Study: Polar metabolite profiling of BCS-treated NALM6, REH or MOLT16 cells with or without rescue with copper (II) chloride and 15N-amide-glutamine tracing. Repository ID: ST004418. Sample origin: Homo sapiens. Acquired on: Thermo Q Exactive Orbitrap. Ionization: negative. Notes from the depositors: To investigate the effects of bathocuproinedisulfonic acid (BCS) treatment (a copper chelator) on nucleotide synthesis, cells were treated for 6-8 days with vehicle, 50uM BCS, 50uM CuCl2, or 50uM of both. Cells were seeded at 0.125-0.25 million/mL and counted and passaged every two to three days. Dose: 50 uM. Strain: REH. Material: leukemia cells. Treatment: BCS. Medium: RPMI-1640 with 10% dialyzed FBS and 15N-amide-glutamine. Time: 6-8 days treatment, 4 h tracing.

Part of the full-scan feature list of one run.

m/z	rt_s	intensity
277.944	415	2.6e5
99.009	415	2.0e6
349.015	415	3.0e5
245.016	419	2.3e6
726.995	419	1.9e6
555.021	419	1.7e6
276.988	419	1.6e6
537.011	419	1.2e6
260.993	419	9.7e5
760.966	419	9.4e5
391.034	419	7.1e5
586.994	419	5.8e5
553.006	419	4.2e5
384.976	419	3.9e5
246.024	419	3.4e5
270.043	419	3.2e5
365.994	419	3.0e5
584.978	419	2.8e5
390.038	419	2.2e5
242.177	419	2.1e5
401.058	419	1.9e5
366.987	419	1.8e5
115.078	419	1.7e5
289.038	419	1.6e5
394.987	420	8.3e5
625.950	420	2.0e5
594.980	420	1.8e5
379.979	420	1.6e5
395.169	424	1.7e5
99.009	425	1.8e6
145.016	425	1.3e6
272.003	425	1.2e6
228.994	425	1.9e5
106.997	425	1.6e5
254.016	428	8.7e5
226.998	428	5.8e5
232.976	428	4.8e5
143.000	430	2.3e6
245.016	430	1.8e6
307.990	430	1.6e6
276.988	430	1.2e6
246.024	430	6.5e5
201.027	430	5.8e5
187.024	430	5.5e5
192.032	430	2.5e5
337.042	431	8.8e5
189.005	431	2.5e5
363.039	433	2.6e6
382.966	433	2.1e6
269.040	433	2.0e6
245.016	433	1.8e6
323.063	433	1.7e6
555.021	433	1.6e6
217.021	433	1.4e6
276.988	433	1.3e6
116.073	433	1.1e6
246.024	433	7.8e5
256.047	433	7.7e5
122.087	433	7.6e5
277.010	433	7.4e5
362.043	433	7.3e5
335.044	433	6.4e5
287.042	433	5.2e5
316.040	433	4.9e5
291.054	433	3.7e5
465.070	433	3.5e5
261.043	433	3.2e5
269.079	433	3.1e5
258.062	433	3.0e5
248.078	433	2.8e5
284.042	433	2.4e5
259.047	433	2.3e5
538.014	433	2.3e5
381.050	433	2.1e5
113.001	433	2.0e5
334.048	433	1.9e5
436.046	433	1.9e5
386.974	433	1.9e5
635.059	433	1.8e5
348.030	433	1.8e5
395.175	433	1.7e5
278.984	433	1.7e5
389.054	433	1.6e5
362.055	433	1.6e5
539.007	433	1.6e5
121.001	434	2.5e6
146.048	434	2.4e6
141.021	434	2.1e6
142.016	434	2.0e6
153.069	434	1.9e6
124.000	434	1.9e6
177.042	434	1.5e6
247.028	434	1.4e6
351.012	434	1.4e6
151.053	434	1.3e6
165.998	434	1.3e6
207.052	434	1.0e6
140.001	434	9.1e5
493.065	434	8.9e5
123.058	434	8.7e5
135.058	434	8.3e5
153.021	434	8.3e5
378.989	434	7.3e5
275.022	434	7.2e5
291.009	434	7.2e5
217.036	434	7.1e5
728.992	434	5.8e5
120.072	434	5.6e5
137.037	434	5.5e5
203.021	434	5.4e5
134.051	434	5.4e5
150.069	434	4.9e5
201.042	434	4.8e5
116.037	434	4.8e5
167.006	434	4.8e5
127.005	434	4.6e5
121.043	434	4.1e5
213.089	434	4.0e5
133.042	434	3.8e5
169.063	434	3.6e5
183.079	434	3.4e5
246.031	434	3.4e5
390.050	434	3.3e5
125.026	434	3.3e5
192.053	434	3.0e5
229.959	434	2.8e5
139.053	434	2.8e5
319.049	434	2.7e5
730.990	434	2.7e5
409.044	434	2.7e5
390.037	434	2.6e5
203.057	434	2.4e5
122.009	434	2.3e5
413.085	434	2.2e5
152.085	434	2.2e5
407.064	434	2.1e5
140.037	434	2.1e5
108.005	434	2.0e5
393.050	434	1.9e5
242.068	434	1.9e5
505.003	434	1.9e5
368.982	434	1.8e5
169.016	434	1.8e5
351.960	434	1.8e5
261.011	434	1.8e5
161.037	434	1.7e5
181.063	434	1.7e5
215.068	434	1.7e5
91.250	434	1.7e5
147.058	434	1.6e5
321.002	435	2.5e6
335.063	435	1.5e6
335.017	435	9.5e5
342.095	435	6.2e5
452.042	435	6.1e5
333.047	435	5.3e5
385.090	435	4.9e5
557.019	435	4.6e5
291.036	435	3.9e5
271.058	435	3.0e5
229.084	435	2.9e5
235.047	435	2.8e5
313.105	435	2.8e5
303.084	435	2.4e5
322.997	435	2.4e5
389.013	435	2.2e5
457.057	435	2.1e5
463.085	435	2.1e5
277.057	435	1.8e5
311.053	435	1.7e5
231.052	436	1.5e6
275.041	436	7.1e5
274.058	436	6.9e5
247.047	436	6.8e5
439.046	436	6.2e5
155.048	436	4.3e5
377.054	436	3.1e5
465.101	436	3.0e5
200.021	436	2.7e5
263.041	436	1.9e5
305.052	436	1.9e5
286.057	436	1.8e5
305.071	436	1.7e5
87.009	437	1.1e6
83.025	439	1.8e6
230.011	439	1.7e6
109.042	439	1.2e6
241.021	439	8.3e5
259.978	439	7.7e5
150.003	439	7.3e5
173.030	439	5.8e5
91.030	439	5.8e5
97.041	439	3.3e5
132.058	439	3.3e5
197.032	439	3.2e5
92.026	439	3.2e5
82.041	439	2.8e5
136.053	439	2.4e5
124.053	439	2.4e5
145.054	439	2.1e5
